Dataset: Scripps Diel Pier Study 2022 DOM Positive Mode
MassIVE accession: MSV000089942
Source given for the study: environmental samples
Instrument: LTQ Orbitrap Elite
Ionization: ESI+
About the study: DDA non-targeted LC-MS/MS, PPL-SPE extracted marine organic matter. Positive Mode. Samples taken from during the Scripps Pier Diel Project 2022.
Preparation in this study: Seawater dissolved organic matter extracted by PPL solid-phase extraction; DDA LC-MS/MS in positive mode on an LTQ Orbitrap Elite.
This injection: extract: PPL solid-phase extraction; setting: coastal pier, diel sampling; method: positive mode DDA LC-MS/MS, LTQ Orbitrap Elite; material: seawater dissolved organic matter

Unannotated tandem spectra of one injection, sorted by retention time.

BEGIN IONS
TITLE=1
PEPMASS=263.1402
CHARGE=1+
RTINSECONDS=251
263.139 100
231.148 3
152.071 2
235.110 1
END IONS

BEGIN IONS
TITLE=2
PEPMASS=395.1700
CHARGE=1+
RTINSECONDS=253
199.135 100
395.170 65
377.134 6
384.000 5
281.150 4
END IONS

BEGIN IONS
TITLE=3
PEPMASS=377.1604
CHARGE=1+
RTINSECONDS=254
359.159 100
359.198 90
345.146 81
359.122 54
331.166 44
349.144 42
317.151 38
345.108 35
345.181 35
165.090 30
359.233 28
331.132 24
161.074 22
304.369 22
62.951 21
132.889 21
160.858 21
195.946 19
155.123 19
165.055 19
END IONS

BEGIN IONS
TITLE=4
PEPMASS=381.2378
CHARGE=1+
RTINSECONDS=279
381.241 100
246.185 22
93.992 10
292.216 9
143.879 9
237.106 9
271.953 9
231.859 9
286.306 9
344.085 9
116.043 9
164.111 8
59.019 8
62.033 7
END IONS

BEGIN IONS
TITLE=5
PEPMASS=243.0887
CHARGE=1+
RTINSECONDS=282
243.087 100
216.076 2
172.087 2
218.092 1
174.103 1
END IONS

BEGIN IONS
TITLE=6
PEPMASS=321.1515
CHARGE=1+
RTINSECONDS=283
321.151 100
129.036 3
279.134 2
303.133 1
261.126 1
157.101 1
293.117 1
277.160 1
105.069 1
END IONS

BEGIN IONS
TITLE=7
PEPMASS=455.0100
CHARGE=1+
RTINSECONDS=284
220.134 100
247.145 90
220.955 89
123.079 72
349.726 60
444.414 59
285.911 58
58.075 55
153.055 52
204.159 52
285.356 49
448.698 49
55.918 47
85.961 46
88.981 44
END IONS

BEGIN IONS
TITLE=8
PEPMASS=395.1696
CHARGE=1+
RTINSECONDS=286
395.165 100
199.135 53
363.228 22
377.245 14
377.167 13
363.157 12
383.999 9
321.105 8
349.181 7
377.120 7
351.137 7
335.163 6
385.004 6
333.131 5
78.066 5
273.110 5
73.927 4
142.123 4
201.825 4
259.166 4
342.712 4
195.078 4
68.988 4
142.165 4
238.841 4
165.066 4
298.330 4
END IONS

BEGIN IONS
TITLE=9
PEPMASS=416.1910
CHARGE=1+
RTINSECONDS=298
398.164 100
193.122 98
192.138 93
318.242 83
291.195 74
398.199 71
356.115 68
164.142 60
203.142 44
322.733 42
388.673 40
210.819 40
175.111 40
302.089 39
384.109 39
101.988 36
88.105 33
64.944 33
59.051 33
END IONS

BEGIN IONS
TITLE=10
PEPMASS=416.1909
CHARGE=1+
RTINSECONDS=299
291.195 100
193.122 92
175.112 44
318.279 26
370.170 26
356.155 22
192.138 20
329.115 20
107.049 19
398.198 19
89.910 19
64.888 18
408.002 18
290.210 18
256.322 18
164.174 17
358.138 17
149.049 17
61.946 16
54.957 16
292.873 16
63.953 15
END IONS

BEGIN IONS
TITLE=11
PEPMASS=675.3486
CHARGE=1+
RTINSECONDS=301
675.346 100
601.346 21
176.106 16
602.349 12
75.037 4
177.111 2
234.112 2
206.117 2
75.042 1
603.349 1
END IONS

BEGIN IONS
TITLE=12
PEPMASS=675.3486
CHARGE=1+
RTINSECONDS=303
675.347 100
601.347 22
176.107 18
602.351 13
75.038 5
177.111 2
234.112 2
206.117 2
603.353 2
75.042 1
END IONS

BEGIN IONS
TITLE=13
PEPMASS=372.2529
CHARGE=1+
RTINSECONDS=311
372.251 100
252.061 23
222.240 18
69.097 17
354.971 17
251.881 16
122.150 16
146.851 16
210.988 15
75.039 14
56.087 14
END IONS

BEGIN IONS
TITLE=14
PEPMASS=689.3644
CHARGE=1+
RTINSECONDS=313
689.363 100
190.122 18
615.363 18
248.128 16
616.366 8
220.133 7
191.127 2
307.166 2
249.131 2
221.137 1
230.117 1
END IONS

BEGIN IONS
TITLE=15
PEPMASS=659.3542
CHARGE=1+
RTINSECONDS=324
659.352 100
585.351 20
176.106 17
586.354 10
206.118 3
177.112 3
234.113 2
589.931 1
368.338 1
602.592 1
443.124 1
231.121 1
147.830 1
404.337 1
235.796 1
65.039 1
54.925 1
245.979 1
166.160 1
168.008 1
55.034 1
55.052 1
END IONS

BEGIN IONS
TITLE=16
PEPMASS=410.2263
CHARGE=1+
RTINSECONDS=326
410.226 100
372.252 2
373.255 1
154.086 1
310.173 1
END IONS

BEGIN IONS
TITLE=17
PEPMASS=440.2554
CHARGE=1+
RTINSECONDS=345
408.229 100
236.165 9
422.216 9
422.164 6
367.253 6
432.004 3
END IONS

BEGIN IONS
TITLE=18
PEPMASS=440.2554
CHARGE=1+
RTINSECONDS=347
408.213 100
432.000 45
422.286 37
433.005 35
58.058 20
233.953 20
369.868 20
67.096 19
56.076 18
END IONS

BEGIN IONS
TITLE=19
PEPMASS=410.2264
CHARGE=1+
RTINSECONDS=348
410.227 100
127.039 2
154.086 2
145.049 1
236.164 1
372.252 1
310.174 1
END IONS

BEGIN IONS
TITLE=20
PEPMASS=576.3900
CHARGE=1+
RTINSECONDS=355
166.122 100
576.386 56
167.126 16
557.359 13
558.369 10
309.225 6
308.222 4
END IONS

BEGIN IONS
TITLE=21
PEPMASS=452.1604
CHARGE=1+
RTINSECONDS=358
434.186 100
160.108 99
307.115 77
197.857 71
392.180 56
352.260 52
281.198 48
254.811 45
372.035 44
291.927 43
133.016 43
105.069 42
END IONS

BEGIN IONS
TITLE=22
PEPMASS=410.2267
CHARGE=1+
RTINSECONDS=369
410.227 100
154.086 2
373.256 1
164.107 1
372.251 1
236.164 1
208.133 1
159.116 1
END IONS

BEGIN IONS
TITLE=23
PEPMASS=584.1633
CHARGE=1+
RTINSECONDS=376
142.123 100
566.362 54
203.047 52
276.115 50
188.800 50
214.100 49
157.948 47
129.113 45
154.968 43
129.133 42
62.055 41
END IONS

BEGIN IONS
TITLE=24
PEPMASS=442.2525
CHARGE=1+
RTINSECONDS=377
410.227 100
409.232 33
411.229 14
316.117 5
442.254 4
END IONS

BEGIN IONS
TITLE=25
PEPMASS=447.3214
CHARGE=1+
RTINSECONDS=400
447.323 100
429.310 29
184.133 16
210.148 6
170.117 6
203.142 2
260.200 2
208.132 2
430.295 2
379.297 2
228.160 1
226.144 1
187.148 1
238.180 1
161.132 1
301.230 1
243.172 1
205.158 1
138.091 1
END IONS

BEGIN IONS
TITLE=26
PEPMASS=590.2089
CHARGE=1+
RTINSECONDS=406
196.133 100
136.112 23
197.136 12
590.206 3
END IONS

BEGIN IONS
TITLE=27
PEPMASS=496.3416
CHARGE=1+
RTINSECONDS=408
182.154 100
496.337 63
136.061 45
478.277 6
303.206 6
478.333 5
252.159 4
175.112 4
477.311 3
END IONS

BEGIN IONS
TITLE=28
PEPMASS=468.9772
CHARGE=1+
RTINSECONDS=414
468.976 100
174.067 9
290.247 8
169.013 4
450.371 4
175.074 4
291.250 2
186.016 2
342.071 2
326.951 1
300.972 1
451.378 1
52.042 1
450.277 1
165.090 1
451.292 1
135.079 1
52.009 1
END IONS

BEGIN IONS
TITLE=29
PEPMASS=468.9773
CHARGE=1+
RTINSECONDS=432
468.977 100
174.067 13
169.013 6
175.075 6
186.016 2
342.073 1
326.951 1
300.972 1
176.079 1
324.062 1
170.016 1
END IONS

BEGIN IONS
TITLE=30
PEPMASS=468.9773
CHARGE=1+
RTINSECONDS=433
468.976 100
174.067 11
169.013 5
175.075 4
186.015 2
326.950 1
342.072 1
300.971 1
324.061 1
END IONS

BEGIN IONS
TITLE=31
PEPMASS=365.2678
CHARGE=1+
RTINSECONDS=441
365.267 100
347.257 3
348.260 1
END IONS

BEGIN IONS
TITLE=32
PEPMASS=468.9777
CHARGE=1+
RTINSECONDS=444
468.977 100
174.067 10
169.013 5
175.075 4
186.015 2
326.951 1
342.072 1
300.971 1
324.062 1
END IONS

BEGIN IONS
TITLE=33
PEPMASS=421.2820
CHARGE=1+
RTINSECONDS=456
262.252 100
94.065 14
407.998 7
142.026 7
206.212 5
151.817 5
418.078 5
352.188 5
178.969 4
323.070 4
156.081 4
359.444 4
133.995 4
117.154 4
173.093 4
172.999 4
71.003 4
356.774 4
125.891 4
126.962 4
100.095 4
77.906 4
62.980 4
END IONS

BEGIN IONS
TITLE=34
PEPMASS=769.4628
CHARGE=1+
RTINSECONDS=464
769.455 100
710.445 29
185.037 16
380.943 15
140.077 15
653.005 15
308.953 15
419.492 14
598.262 14
105.087 14
709.444 14
105.967 13
108.035 13
55.942 12
79.995 12
END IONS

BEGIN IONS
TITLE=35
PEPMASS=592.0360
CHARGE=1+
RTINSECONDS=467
372.148 100
592.034 55
374.145 40
258.125 26
574.024 9
454.072 7
354.137 6
260.121 5
429.990 5
411.980 5
96.080 4
373.151 3
240.114 3
END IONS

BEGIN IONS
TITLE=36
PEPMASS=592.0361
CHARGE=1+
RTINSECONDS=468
372.148 100
592.035 58
374.145 40
258.125 25
454.071 7
574.024 7
354.137 6
429.990 5
411.981 5
96.080 5
240.114 4
260.122 4
END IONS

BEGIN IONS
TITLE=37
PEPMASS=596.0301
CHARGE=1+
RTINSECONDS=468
374.145 100
596.029 58
375.148 38
376.142 35
372.147 26
373.151 22
258.125 19
260.121 18
259.129 7
456.069 7
96.080 7
356.134 7
578.018 7
577.024 4
110.096 3
431.988 3
377.146 3
261.126 3
358.133 3
204.138 3
END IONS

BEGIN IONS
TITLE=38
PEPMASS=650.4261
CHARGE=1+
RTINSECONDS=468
650.428 100
298.200 62
632.415 32
88.039 19
448.304 18
155.106 17
280.189 16
614.404 14
185.117 13
436.303 13
606.435 13
596.394 10
137.096 9
111.080 8
167.106 8
121.101 7
149.096 7
578.380 7
133.100 6
175.147 6
153.090 5
211.169 5
460.307 5
299.200 5
119.085 5
145.101 5
184.072 5
107.085 5
70.028 4
95.085 4
223.133 4
588.428 4
254.211 4
179.106 4
151.111 3
570.416 3
END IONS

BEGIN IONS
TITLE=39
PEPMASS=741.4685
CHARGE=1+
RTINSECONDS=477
741.466 100
682.448 74
724.468 29
681.453 20
73.935 11
739.191 11
356.417 11
249.292 10
470.740 10
56.899 10
99.911 9
END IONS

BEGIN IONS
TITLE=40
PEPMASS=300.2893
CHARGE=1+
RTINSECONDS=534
300.289 100
104.070 4
END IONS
